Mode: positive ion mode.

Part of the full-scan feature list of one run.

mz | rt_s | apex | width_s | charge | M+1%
345.975 | 180 | 4.3e6 | 13 | - | -
261.037 | 180 | 2.7e6 | 16 | - | -
419.316 | 186 | 7.0e6 | 50 | - | -
391.284 | 186 | 1.3e6 | 110 | - | -
217.954 | 190 | 1.5e6 | 13 | - | -
199.988 | 196 | 4.2e6 | 22 | - | -
264.933 | 196 | 1.7e6 | 13 | - | -
182.985 | 199 | 4.5e6 | 16 | 1 | 8
254.949 | 199 | 2.5e6 | 38 | - | -
277.965 | 199 | 1.8e6 | 25 | - | -
228.967 | 199 | 1.7e6 | 16 | - | -
145.510 | 199 | 1.3e6 | 16 | - | -
227.983 | 202 | 1.3e7 | 19 | 1 | 6
236.939 | 205 | 8.5e6 | 25 | 1 | 3
228.967 | 208 | 2.0e6 | 22 | - | -
186.956 | 212 | 6.5e6 | 19 | - | -
182.985 | 212 | 4.7e6 | 32 | 1 | 5
282.910 | 212 | 1.4e6 | 16 | - | -
264.934 | 215 | 2.1e6 | 28 | - | -
649.219 | 215 | 1.6e6 | 19 | 1 | 25
203.139 | 221 | 4.4e6 | 16 | 1 | 12
447.347 | 221 | 4.3e6 | 129 | 1 | 32
266.244 | 224 | 1.9e6 | 19 | - | -
201.976 | 224 | 1.8e6 | 22 | - | -
244.973 | 224 | 1.5e6 | 19 | - | -
303.884 | 224 | 1.4e6 | 22 | - | -
199.029 | 231 | 1.3e6 | 9 | - | -
199.988 | 234 | 4.5e6 | 16 | 1 | 8
419.316 | 237 | 6.8e6 | 69 | 1 | 30
277.954 | 237 | 2.1e6 | 16 | - | -
266.244 | 237 | 1.8e6 | 16 | - | -
314.916 | 237 | 1.4e6 | 16 | - | -
227.983 | 240 | 1.8e7 | 38 | - | -
236.939 | 240 | 9.8e6 | 16 | - | -
186.956 | 240 | 7.4e6 | 54 | - | -
325.043 | 243 | 1.3e6 | 16 | - | -
227.983 | 246 | 1.6e7 | 22 | 1 | 7
184.986 | 253 | 2.1e6 | 32 | 1 | 11
199.988 | 256 | 6.1e6 | 28 | - | -
254.949 | 256 | 3.3e6 | 32 | - | -
277.965 | 256 | 2.2e6 | 79 | - | -
182.985 | 262 | 5.5e6 | 95 | - | -
264.934 | 262 | 3.2e6 | 32 | 1 | 9
303.884 | 262 | 1.7e6 | 41 | - | -
184.986 | 265 | 2.0e6 | 13 | 1 | 19
199.029 | 268 | 2.0e6 | 82 | - | -
254.949 | 271 | 3.6e6 | 19 | - | -
314.916 | 271 | 2.0e6 | 35 | - | -
304.932 | 271 | 2.0e6 | 35 | - | -
186.956 | 275 | 8.1e6 | 38 | 1 | 5
282.910 | 275 | 1.9e6 | 50 | - | -
227.983 | 278 | 1.8e7 | 38 | 1 | 7
236.939 | 281 | 1.4e7 | 44 | - | -
145.494 | 281 | 1.3e6 | 19 | - | -
304.932 | 287 | 2.1e6 | 44 | - | -
145.492 | 287 | 1.3e6 | 13 | - | -
314.916 | 290 | 2.3e6 | 19 | - | -
254.949 | 294 | 4.1e6 | 22 | - | -
303.884 | 294 | 1.4e6 | 22 | - | -
186.956 | 297 | 7.6e6 | 32 | - | -
199.988 | 297 | 7.3e6 | 88 | - | -
199.987 | 297 | 1.4e6 | 47 | - | -
226.012 | 300 | 1.3e6 | 85 | - | -
264.933 | 303 | 3.9e6 | 57 | - | -
314.916 | 306 | 2.3e6 | 32 | - | -
277.965 | 309 | 2.2e6 | 19 | - | -
303.884 | 309 | 1.5e6 | 16 | - | -
228.985 | 309 | 1.3e6 | 54 | - | -
236.939 | 312 | 1.3e7 | 16 | - | -
282.910 | 312 | 2.2e6 | 38 | - | -
419.316 | 319 | 6.8e6 | 44 | - | -
186.981 | 319 | 1.3e6 | 44 | - | -
145.486 | 319 | 1.3e6 | 19 | - | -
227.983 | 322 | 1.8e7 | 19 | - | -
254.949 | 322 | 3.9e6 | 54 | - | -
303.884 | 322 | 1.6e6 | 13 | - | -
447.347 | 325 | 3.4e6 | 35 | - | -
186.956 | 328 | 8.4e6 | 35 | 1 | 7
184.985 | 328 | 2.0e6 | 22 | - | -
182.985 | 331 | 4.6e6 | 41 | - | -
304.932 | 331 | 2.2e6 | 22 | - | -
282.910 | 331 | 2.1e6 | 32 | - | -
236.939 | 338 | 1.4e7 | 38 | - | -
199.029 | 338 | 1.8e6 | 25 | - | -
227.983 | 341 | 2.1e7 | 32 | 1 | 7
186.956 | 341 | 7.3e6 | 19 | - | -
264.933 | 344 | 4.0e6 | 16 | - | -
303.884 | 344 | 1.7e6 | 28 | - | -
227.982 | 347 | 2.0e7 | 16 | - | -
447.347 | 347 | 3.9e6 | 22 | - | -
314.916 | 347 | 2.3e6 | 44 | - | -
199.029 | 347 | 2.3e6 | 9 | - | -
145.482 | 347 | 1.5e6 | 9 | - | -
277.965 | 350 | 2.4e6 | 32 | - | -
419.316 | 353 | 6.9e6 | 19 | - | -
264.934 | 353 | 3.6e6 | 35 | - | -
236.935 | 353 | 1.6e6 | 13 | - | -
145.481 | 353 | 1.4e6 | 13 | - | -
205.096 | 357 | 2.3e7 | 16 | 1 | 12
205.097 | 360 | 5.6e7 | 16 | 1 | 16
205.097 | 360 | 5.3e7 | 16 | 1 | 17
188.071 | 360 | 6.2e6 | 13 | 1 | 6
102.549 | 360 | 2.1e6 | 9 | - | -
227.983 | 363 | 2.0e7 | 16 | - | -
205.095 | 363 | 6.2e6 | 19 | 1 | 19
209.092 | 363 | 2.4e6 | 22 | - | -
223.988 | 363 | 2.0e6 | 16 | - | -
102.548 | 363 | 1.8e6 | 13 | - | -
217.003 | 363 | 1.5e6 | 16 | - | -
205.098 | 363 | 1.3e6 | 13 | - | -
188.071 | 366 | 4.3e6 | 13 | 1 | 9
236.935 | 366 | 2.2e6 | 32 | - | -
220.118 | 366 | 1.8e6 | 13 | - | -
236.939 | 369 | 1.3e7 | 22 | - | -
394.128 | 369 | 6.1e6 | 16 | 1 | 15
264.933 | 369 | 2.8e6 | 19 | - | -
420.319 | 372 | 1.7e6 | 25 | - | -
235.180 | 375 | 4.0e7 | 13 | 1 | 2
186.956 | 375 | 6.5e6 | 22 | 1 | 6
235.177 | 375 | 6.0e6 | 9 | 1 | 16
447.347 | 375 | 3.8e6 | 101 | - | -
199.029 | 375 | 1.6e6 | 28 | - | -
235.179 | 379 | 1.7e7 | 9 | 1 | 6
314.916 | 379 | 2.2e6 | 50 | - | -
117.590 | 379 | 1.3e6 | 13 | - | -
182.985 | 382 | 5.5e6 | 44 | 1 | 6
235.980 | 385 | 1.4e6 | 72 | - | -
182.985 | 385 | 1.3e6 | 41 | - | -
354.079 | 388 | 2.1e7 | 13 | 1 | 10
264.934 | 388 | 3.2e6 | 35 | - | -
186.956 | 388 | 1.6e6 | 28 | 1 | 23
186.956 | 391 | 9.2e6 | 25 | - | -
419.316 | 391 | 6.7e6 | 16 | - | -
145.474 | 391 | 1.3e6 | 22 | - | -
254.949 | 394 | 3.8e6 | 113 | - | -
199.988 | 397 | 6.4e6 | 41 | 1 | 6
282.910 | 397 | 2.2e6 | 50 | - | -
184.986 | 397 | 2.1e6 | 54 | - | -
304.932 | 397 | 1.7e6 | 32 | - | -
199.029 | 401 | 2.4e6 | 32 | 1 | 10
303.884 | 404 | 2.1e6 | 104 | - | -
236.939 | 407 | 1.4e7 | 79 | - | -
419.316 | 407 | 6.5e6 | 107 | - | -
277.965 | 407 | 3.6e6 | 72 | - | -
186.956 | 413 | 9.1e6 | 63 | - | -
227.983 | 416 | 2.3e7 | 60 | 1 | 6
420.319 | 416 | 1.9e6 | 170 | - | -
199.987 | 416 | 1.4e6 | 54 | - | -
217.003 | 416 | 1.3e6 | 32 | - | -
396.089 | 420 | 4.1e6 | 22 | 1 | 10
298.097 | 420 | 3.3e6 | 13 | - | -
264.933 | 420 | 2.9e6 | 22 | - | -
304.932 | 420 | 1.8e6 | 28 | - | -
145.468 | 423 | 1.4e6 | 16 | - | -
448.350 | 423 | 1.3e6 | 117 | - | -
227.983 | 426 | 2.1e7 | 22 | - | -
182.985 | 426 | 5.2e6 | 38 | - | -
418.094 | 429 | 2.7e6 | 9 | - | -
282.910 | 429 | 2.0e6 | 44 | - | -
314.916 | 435 | 1.7e6 | 41 | - | -
145.467 | 438 | 1.3e6 | 9 | - | -
199.029 | 442 | 2.8e6 | 32 | - | -
266.244 | 442 | 1.4e6 | 19 | - | -
227.983 | 445 | 2.1e7 | 50 | - | -
251.061 | 448 | 7.4e6 | 9 | 2 | 17
251.061 | 451 | 5.0e6 | 9 | 2 | 25
277.965 | 454 | 4.0e6 | 63 | - | -
184.986 | 454 | 1.8e6 | 32 | - | -
145.464 | 454 | 1.4e6 | 13 | - | -
199.988 | 457 | 5.4e6 | 47 | - | -
228.986 | 457 | 1.3e6 | 35 | - | -
199.029 | 464 | 2.6e6 | 54 | - | -
444.093 | 467 | 1.3e6 | 9 | - | -
203.114 | 470 | 4.5e6 | 13 | - | -
277.965 | 470 | 3.5e6 | 19 | - | -
314.916 | 470 | 1.7e6 | 44 | - | -
182.985 | 473 | 4.6e6 | 101 | - | -
447.347 | 473 | 3.3e6 | 95 | 1 | 35
303.884 | 476 | 1.6e6 | 28 | - | -
302.123 | 476 | 1.3e6 | 13 | - | -
145.461 | 483 | 1.4e6 | 22 | - | -
227.983 | 486 | 2.1e7 | 13 | - | -
236.939 | 486 | 1.2e7 | 25 | 1 | 4
555.114 | 486 | 2.1e6 | 9 | - | -
227.983 | 492 | 2.1e7 | 25 | 1 | 6
291.101 | 492 | 1.1e7 | 13 | - | -
217.155 | 492 | 1.6e6 | 16 | - | -
304.932 | 492 | 1.5e6 | 76 | - | -
186.956 | 495 | 8.5e6 | 66 | - | -
277.965 | 495 | 3.6e6 | 19 | - | -
184.985 | 498 | 1.6e6 | 54 | - | -
342.176 | 501 | 1.4e6 | 13 | - | -
254.949 | 505 | 2.6e6 | 25 | - | -
236.939 | 508 | 9.5e6 | 38 | - | -
228.986 | 508 | 1.4e6 | 32 | - | -
555.114 | 511 | 2.6e6 | 13 | - | -
649.219 | 514 | 2.7e6 | 13 | - | -
186.956 | 514 | 1.3e6 | 13 | - | -
145.456 | 517 | 1.4e6 | 41 | - | -
487.166 | 520 | 3.4e6 | 13 | 1 | 20
368.075 | 520 | 2.0e6 | 13 | - | -
369.075 | 520 | 1.4e6 | 13 | - | -
227.983 | 527 | 1.8e7 | 35 | - | -
199.988 | 527 | 4.9e6 | 50 | 1 | 6
186.956 | 527 | 1.4e6 | 25 | - | -
182.985 | 530 | 3.7e6 | 32 | 1 | 10
227.983 | 533 | 1.7e7 | 16 | 1 | 6
277.965 | 533 | 3.3e6 | 25 | 1 | 10
199.029 | 533 | 2.8e6 | 72 | - | -
199.988 | 536 | 4.0e6 | 32 | 1 | 8
189.980 | 536 | 1.3e6 | 50 | - | -
169.977 | 539 | 1.4e6 | 28 | - | -
184.986 | 539 | 1.4e6 | 16 | - | -
236.939 | 542 | 8.7e6 | 19 | - | -
542.072 | 546 | 3.6e6 | 13 | 1 | 22
344.093 | 549 | 4.7e6 | 13 | - | -
506.187 | 549 | 2.9e6 | 13 | - | -
325.113 | 552 | 4.3e6 | 22 | 1 | 21
277.965 | 552 | 3.2e6 | 19 | - | -
344.228 | 552 | 2.6e6 | 13 | 1 | 21
184.986 | 552 | 1.5e6 | 19 | - | -
236.939 | 555 | 8.2e6 | 19 | 1 | 4
215.125 | 555 | 1.3e6 | 35 | - | -
487.166 | 558 | 4.2e6 | 13 | - | -
368.075 | 558 | 3.4e6 | 9 | - | -
734.135 | 558 | 3.0e6 | 13 | - | -
698.250 | 558 | 2.0e6 | 9 | - | -
369.075 | 558 | 1.5e6 | 13 | - | -
325.113 | 565 | 2.8e7 | 16 | 1 | 14
519.171 | 565 | 8.0e6 | 9 | - | -
536.198 | 568 | 6.2e6 | 13 | - | -
308.562 | 568 | 2.0e6 | 13 | - | -
287.049 | 571 | 2.3e6 | 16 | - | -
344.093 | 571 | 2.0e6 | 22 | 1 | 10
145.450 | 571 | 1.4e6 | 13 | - | -
236.939 | 577 | 7.4e6 | 25 | 1 | 3
199.029 | 577 | 2.5e6 | 19 | - | -
227.983 | 580 | 1.5e7 | 32 | - | -
182.985 | 580 | 3.4e6 | 28 | - | -
277.965 | 580 | 3.0e6 | 22 | - | -
254.949 | 580 | 2.0e6 | 25 | - | -
388.254 | 583 | 3.3e6 | 16 | 1 | 17
470.109 | 583 | 2.3e6 | 9 | - | -
447.347 | 583 | 2.2e6 | 44 | - | -
145.449 | 583 | 1.4e6 | 19 | - | -
611.161 | 587 | 4.3e6 | 19 | - | -
374.145 | 590 | 3.0e6 | 13 | - | -
379.100 | 590 | 3.0e6 | 9 | - | -
410.029 | 590 | 2.3e6 | 13 | - | -
472.124 | 596 | 1.7e6 | 22 | - | -
387.201 | 599 | 7.7e6 | 13 | - | -
773.215 | 599 | 6.5e6 | 13 | - | -
404.228 | 599 | 1.9e6 | 13 | - | -
414.070 | 602 | 3.1e6 | 9 | 2 | 41
413.566 | 602 | 2.0e6 | 13 | - | -
449.108 | 602 | 1.3e6 | 9 | - | -
787.193 | 606 | 1.9e6 | 19 | - | -
380.094 | 609 | 2.3e7 | 13 | 1 | 4
227.983 | 609 | 1.3e7 | 25 | - | -
432.280 | 609 | 5.8e6 | 9 | - | -
190.050 | 612 | 2.5e6 | 9 | - | -
380.094 | 615 | 5.2e7 | 9 | 1 | 2
145.446 | 615 | 1.5e6 | 38 | - | -
625.140 | 618 | 3.6e6 | 9 | - | -
199.029 | 618 | 2.0e6 | 19 | 1 | 12
447.347 | 621 | 2.1e6 | 19 | - | -
254.949 | 621 | 1.7e6 | 19 | - | -
259.152 | 621 | 1.6e6 | 22 | - | -
558.107 | 624 | 1.5e6 | 22 | - | -
476.307 | 631 | 5.4e6 | 13 | - | -
382.100 | 631 | 1.5e6 | 16 | - | -
382.110 | 634 | 2.3e7 | 13 | - | -
277.965 | 634 | 2.9e6 | 22 | 1 | 8
227.983 | 637 | 1.3e7 | 32 | 1 | 8
236.939 | 637 | 7.1e6 | 16 | 1 | 4
447.347 | 637 | 2.0e6 | 16 | - | -
254.949 | 637 | 1.7e6 | 19 | - | -
282.910 | 637 | 1.4e6 | 44 | 1 | 17
182.985 | 640 | 3.4e6 | 54 | - | -
199.029 | 640 | 2.5e6 | 25 | - | -
186.956 | 643 | 5.5e6 | 22 | 1 | 7
655.627 | 646 | 4.8e6 | 9 | 2 | 71
657.131 | 646 | 2.1e6 | 9 | - | -
325.113 | 650 | 2.3e6 | 16 | - | -
145.444 | 650 | 1.5e6 | 19 | - | -
670.632 | 653 | 5.4e6 | 9 | 2 | 63
671.134 | 653 | 3.8e6 | 16 | 1 | 66
672.638 | 653 | 1.3e6 | 13 | - | -
401.097 | 653 | 1.3e6 | 9 | - | -
145.443 | 659 | 1.4e6 | 25 | - | -
236.939 | 662 | 5.4e6 | 19 | - | -
575.105 | 665 | 6.0e6 | 9 | 2 | 41
576.105 | 665 | 3.1e6 | 9 | 2 | 46
575.102 | 665 | 2.9e6 | 9 | 2 | 83
560.124 | 665 | 1.5e6 | 9 | - | -
277.965 | 672 | 2.3e6 | 22 | - | -
199.029 | 675 | 2.2e6 | 16 | 1 | 12
199.988 | 678 | 3.3e6 | 32 | 1 | 10
470.108 | 678 | 2.5e6 | 25 | - | -
145.442 | 678 | 1.3e6 | 13 | - | -
236.939 | 681 | 6.3e6 | 13 | - | -
273.167 | 681 | 3.1e6 | 25 | 1 | 21
277.965 | 681 | 2.6e6 | 66 | - | -
447.347 | 681 | 2.0e6 | 66 | - | -
169.977 | 681 | 1.5e6 | 41 | - | -
182.985 | 684 | 2.9e6 | 28 | - | -
470.108 | 687 | 3.4e6 | 13 | 1 | 18
608.385 | 687 | 2.2e6 | 9 | - | -
472.124 | 687 | 2.1e6 | 16 | 1 | 20
186.956 | 687 | 1.3e6 | 25 | - | -
145.441 | 687 | 1.3e6 | 22 | - | -
251.185 | 691 | 3.9e6 | 19 | 1 | 19
199.988 | 691 | 3.3e6 | 44 | 1 | 6
503.191 | 691 | 2.7e6 | 13 | - | -
227.983 | 694 | 1.1e7 | 22 | - | -
236.939 | 697 | 6.3e6 | 50 | 1 | 4
419.316 | 697 | 3.6e6 | 79 | 1 | 30
273.167 | 700 | 9.4e6 | 28 | 1 | 10
186.956 | 700 | 5.9e6 | 16 | 1 | 5
199.029 | 700 | 1.7e6 | 13 | - | -
473.202 | 706 | 2.0e6 | 16 | - | -
145.440 | 706 | 1.4e6 | 16 | - | -
186.956 | 713 | 6.4e6 | 44 | - | -
227.983 | 716 | 1.1e7 | 44 | - | -
169.977 | 716 | 1.4e6 | 13 | - | -
667.151 | 719 | 3.7e6 | 9 | - | -
317.193 | 719 | 1.6e6 | 19 | - | -
503.249 | 719 | 1.3e6 | 13 | - | -
182.985 | 725 | 2.8e6 | 22 | 1 | 7
371.206 | 725 | 2.4e6 | 9 | - | -
262.988 | 732 | 1.4e6 | 54 | - | -
199.029 | 735 | 1.8e6 | 19 | - | -
236.939 | 738 | 5.0e6 | 16 | 1 | 5
182.985 | 744 | 2.4e6 | 19 | - | -
372.210 | 744 | 1.4e6 | 9 | - | -
509.202 | 747 | 1.6e6 | 13 | 1 | 46
459.241 | 747 | 1.6e6 | 13 | - | -
609.364 | 750 | 1.5e6 | 13 | - | -
607.347 | 754 | 5.2e6 | 16 | - | -
186.956 | 754 | 3.3e6 | 13 | - | -
547.773 | 754 | 1.8e6 | 13 | - | -
565.715 | 754 | 1.5e6 | 9 | 2 | 56
607.348 | 760 | 1.1e7 | 16 | - | -
309.118 | 760 | 7.6e6 | 13 | 1 | 12
508.195 | 760 | 5.8e6 | 13 | 2 | 46
515.711 | 760 | 3.9e6 | 16 | 2 | 34
466.746 | 760 | 2.6e6 | 16 | 2 | 45
507.691 | 760 | 2.2e6 | 13 | - | -
484.689 | 760 | 1.7e6 | 22 | 2 | 58
516.709 | 760 | 1.4e6 | 16 | - | -
660.259 | 760 | 1.4e6 | 9 | - | -
494.198 | 760 | 1.3e6 | 22 | 2 | 51
458.233 | 763 | 1.9e6 | 19 | 2 | 50
545.707 | 763 | 1.7e6 | 13 | 1 | 26
145.438 | 763 | 1.4e6 | 25 | - | -
207.159 | 769 | 2.1e6 | 25 | - | -
227.983 | 772 | 7.1e6 | 13 | 1 | 7
262.987 | 772 | 1.8e6 | 16 | - | -
277.965 | 772 | 1.5e6 | 16 | - | -
236.939 | 776 | 3.5e6 | 22 | - | -
186.956 | 776 | 3.2e6 | 9 | - | -
207.159 | 779 | 5.7e6 | 16 | 1 | 11
224.186 | 779 | 5.3e6 | 13 | 1 | 9
229.141 | 779 | 5.0e6 | 19 | 1 | 9
229.141 | 782 | 5.2e6 | 22 | 1 | 8
186.956 | 782 | 3.5e6 | 28 | - | -
369.013 | 782 | 1.5e6 | 16 | - | -
591.353 | 785 | 3.3e6 | 16 | 1 | 38
622.749 | 788 | 3.0e6 | 9 | 2 | 45
604.807 | 788 | 2.4e6 | 9 | - | -
632.258 | 788 | 1.4e6 | 13 | 2 | 97
145.438 | 791 | 1.4e6 | 22 | - | -
331.209 | 795 | 3.9e6 | 22 | 1 | 12
145.437 | 795 | 1.4e6 | 32 | - | -
309.227 | 798 | 2.5e6 | 19 | 1 | 17
326.254 | 798 | 1.5e6 | 19 | - | -
259.016 | 801 | 1.3e6 | 22 | 1 | 13
227.983 | 804 | 7.2e6 | 54 | - | -
186.956 | 804 | 4.6e6 | 54 | - | -
262.988 | 804 | 3.8e6 | 25 | 1 | 14
236.939 | 804 | 3.6e6 | 19 | - | -
182.985 | 804 | 2.0e6 | 41 | - | -
419.316 | 804 | 1.9e6 | 50 | 1 | 29
199.988 | 804 | 1.8e6 | 63 | - | -
277.965 | 804 | 1.4e6 | 69 | - | -
259.016 | 804 | 1.4e6 | 35 | 1 | 12
145.437 | 804 | 1.4e6 | 32 | - | -
199.029 | 807 | 1.5e6 | 38 | - | -
558.725 | 810 | 1.8e6 | 16 | - | -
501.206 | 817 | 3.6e6 | 9 | 1 | 47
500.702 | 817 | 2.6e6 | 9 | - | -
511.658 | 823 | 5.8e6 | 9 | - | -
404.176 | 823 | 3.9e6 | 16 | 2 | 46
513.162 | 823 | 2.5e6 | 9 | 2 | 49
552.744 | 832 | 2.8e6 | 16 | 2 | 46
759.453 | 832 | 1.4e6 | 13 | - | -
457.207 | 836 | 2.8e6 | 16 | 1 | 28
625.773 | 836 | 2.3e6 | 16 | - | -
607.830 | 836 | 2.0e6 | 13 | 2 | 49
648.775 | 836 | 1.8e6 | 13 | 2 | 60
